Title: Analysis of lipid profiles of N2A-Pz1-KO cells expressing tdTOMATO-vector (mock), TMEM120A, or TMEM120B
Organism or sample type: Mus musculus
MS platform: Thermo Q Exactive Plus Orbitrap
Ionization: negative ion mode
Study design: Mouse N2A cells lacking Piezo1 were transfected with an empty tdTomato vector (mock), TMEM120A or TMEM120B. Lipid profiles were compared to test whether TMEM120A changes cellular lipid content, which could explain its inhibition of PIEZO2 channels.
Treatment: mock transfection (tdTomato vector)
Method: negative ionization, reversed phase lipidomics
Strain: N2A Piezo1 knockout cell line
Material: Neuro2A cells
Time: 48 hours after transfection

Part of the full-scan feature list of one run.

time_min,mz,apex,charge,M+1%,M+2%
14.54,655.5425,4.7e5,1,14,-
14.55,697.5439,4.8e5,1,45,11
14.55,707.5954,3.8e5,1,54,17
14.55,629.4919,3.7e5,-,-,-
14.56,704.6209,1.8e6,1,49,-
14.56,491.4830,5.6e5,1,35,-
14.56,479.4831,5.0e5,1,35,-
14.56,799.6073,3.7e5,-,-,-
14.56,653.5360,4.8e6,1,46,-
14.59,834.6612,2.1e6,1,55,16
14.59,493.4986,1.1e6,1,35,7
14.59,732.5933,3.7e5,-,-,-
14.62,409.4050,3.9e5,-,-,-
14.63,860.6785,2.9e6,-,-,-
14.63,651.6044,3.5e5,-,-,-
14.64,679.5533,3.4e6,1,46,-
14.64,703.5529,2.5e6,1,48,-
14.64,870.7072,1.0e6,1,48,14
14.66,758.6094,2.8e6,1,49,13
14.66,874.7130,2.1e6,1,33,-
14.66,861.6818,1.5e6,-,-,-
14.67,692.6212,4.5e5,1,48,-
14.67,886.6934,3.7e5,-,-,-
14.69,1027.6041,5.8e5,-,-,-
14.69,873.7097,3.8e6,-,-,-
14.69,876.6720,8.3e5,1,53,-
14.70,595.5781,4.7e6,1,42,9
14.71,530.4655,3.0e6,1,21,3
14.71,784.6249,5.4e5,1,52,-
14.74,902.6881,3.2e6,-,-,-
14.74,715.6102,1.2e6,1,50,14
14.75,529.4622,7.9e6,-,-,-
14.75,680.6213,3.7e6,1,48,11
14.75,656.5752,4.2e5,1,48,35
14.76,903.6915,1.8e6,-,-,-
14.77,768.6536,4.6e5,-,-,-
14.78,928.7033,1.7e6,1,61,-
14.78,683.5957,1.1e6,-,-,-
14.78,800.6195,6.8e5,1,50,-
14.80,709.6108,1.6e6,1,47,13
14.80,682.5923,9.6e5,-,-,-
14.81,706.6365,8.3e6,1,48,12
14.81,705.5688,1.5e6,1,48,-
14.81,851.6400,4.2e5,-,-,-
14.82,423.4206,1.5e6,1,33,-
14.82,449.4362,1.2e6,1,36,-
14.82,655.5517,2.3e6,1,49,-
14.83,527.4465,1.9e6,1,38,-
14.83,850.6365,7.2e5,-,-,-
14.86,681.5689,4.2e6,1,49,10
14.87,1071.6319,8.5e5,1,58,18
14.87,1058.6092,7.3e5,1,54,17
14.87,695.6404,4.8e5,1,24,-
14.87,533.5297,3.5e5,1,42,-
14.88,786.6404,7.6e5,-,-,-
14.89,1055.6347,3.0e6,1,54,17
14.89,694.6368,9.6e5,-,-,-
14.89,862.6942,8.8e5,1,52,16
14.89,955.6432,8.0e5,1,54,-
14.89,699.4801,4.0e5,-,-,-
14.90,888.7091,9.5e5,1,57,-
14.90,594.5828,7.9e5,-,-,-
14.90,521.5299,4.7e5,1,40,-
14.91,707.5844,1.8e6,1,49,-
14.92,787.6437,4.2e5,1,31,-
14.93,535.5454,8.5e5,1,39,-
14.94,712.4874,3.8e5,2,106,-
14.94,626.5840,1.3e6,1,44,10
14.95,599.5649,4.2e5,-,-,-
14.96,623.6098,2.3e7,1,42,9
14.96,905.7073,7.7e5,-,-,-
14.96,685.6266,6.4e5,1,51,-
14.96,609.5944,4.3e5,-,-,-
14.98,828.6503,6.7e5,-,-,-
15.00,650.6090,5.9e5,1,44,12
15.00,770.6694,4.9e5,-,-,-
15.01,708.6521,9.2e6,1,49,12
15.01,711.6265,1.7e6,-,-,-
15.01,904.7040,1.3e6,-,-,-
15.01,684.6081,9.3e5,1,45,-
15.01,931.7222,2.0e6,-,-,-
15.01,957.7401,4.2e5,-,-,-
15.03,829.6536,3.5e5,-,-,-
15.04,930.7189,3.4e6,-,-,-
15.04,712.6299,8.5e5,-,-,-
15.06,956.7367,7.5e5,-,-,-
15.06,713.4947,4.8e5,2,70,-
15.07,683.5847,1.1e6,1,47,8
15.11,477.4675,2.5e6,1,37,6
15.11,709.5999,1.2e6,1,51,10
15.13,451.4519,5.3e5,-,-,-
15.15,890.7252,3.6e5,-,-,-
15.18,563.5773,3.4e5,1,50,-
15.19,577.5929,6.8e5,1,45,10
15.23,932.7306,6.7e5,1,63,-
15.24,678.6422,4.3e5,1,51,-
15.25,735.6116,7.3e5,1,55,15
15.26,795.6319,1.2e6,1,58,19
15.26,959.7559,7.5e5,-,-,-
15.29,288.0306,4.0e5,-,-,-
15.30,958.7525,1.3e6,-,-,-
15.33,737.6309,1.2e6,1,52,13
15.34,711.6154,7.3e5,1,52,12
15.35,763.6484,4.4e5,1,54,13
15.39,505.4987,3.1e6,1,36,7
15.46,619.6402,4.1e5,1,51,-
15.54,739.6466,1.6e6,1,51,13
15.54,986.7834,6.0e5,1,58,-
15.58,765.6639,1.2e6,1,50,15
15.65,533.5298,6.1e5,1,39,-
15.80,1014.8141,4.0e5,1,65,24
15.81,767.6797,7.9e5,1,59,16
15.84,793.6950,4.6e5,1,62,-
16.27,965.8069,4.2e5,1,70,25
16.42,849.7590,4.5e5,1,58,20
16.56,993.8375,3.6e5,1,67,25
16.58,287.9942,6.7e5,-,-,-
16.77,877.7899,3.5e5,1,67,23
17.45,343.0876,5.7e5,-,-,-
17.50,206.0071,1.9e6,-,-,-
17.50,242.1763,4.0e5,-,-,-
17.51,265.0482,1.2e6,1,17,-
18.85,365.2672,5.4e5,-,-,-
19.19,337.2360,5.9e5,-,-,-
20.52,203.0327,4.5e6,-,-,-
20.92,204.0359,4.9e5,-,-,-
21.57,285.0356,1.1e6,-,-,-
22.11,367.0386,6.6e5,1,16,-
22.15,362.9817,3.7e5,1,10,36
22.15,280.9787,3.5e5,-,-,-
22.16,449.0418,4.8e5,1,17,-
22.21,797.0437,4.1e5,1,25,-
22.22,701.0241,4.6e5,-,-,-
22.22,552.0353,4.3e5,1,23,-
22.22,291.0075,1.1e6,-,-,-
22.22,537.0163,8.2e5,1,15,5
22.22,619.0200,5.3e5,1,21,6
22.23,373.0105,1.1e6,1,10,-
22.23,715.0396,1.1e6,1,21,6
22.24,387.0261,7.6e6,1,12,2
22.24,469.0292,4.4e6,1,14,3
22.24,633.0355,1.7e6,1,18,4
22.24,455.0135,9.1e5,-,-,-
22.25,305.0230,1.2e7,1,9,2
22.25,223.0200,8.6e6,1,7,1
22.25,551.0318,2.8e6,-,-,-
22.25,320.9969,7.6e5,1,9,8
22.25,485.0030,5.3e5,-,-,-
22.25,567.0063,4.8e5,1,17,6
22.26,403.0000,8.0e5,1,12,8
22.26,447.0347,3.6e5,1,18,16
22.28,283.0286,8.2e5,1,6,16
22.28,299.0061,6.1e5,-,-,-
22.28,365.0316,4.5e5,1,15,15
22.58,201.0257,2.4e6,1,7,2
22.61,203.0232,3.7e5,1,8,-
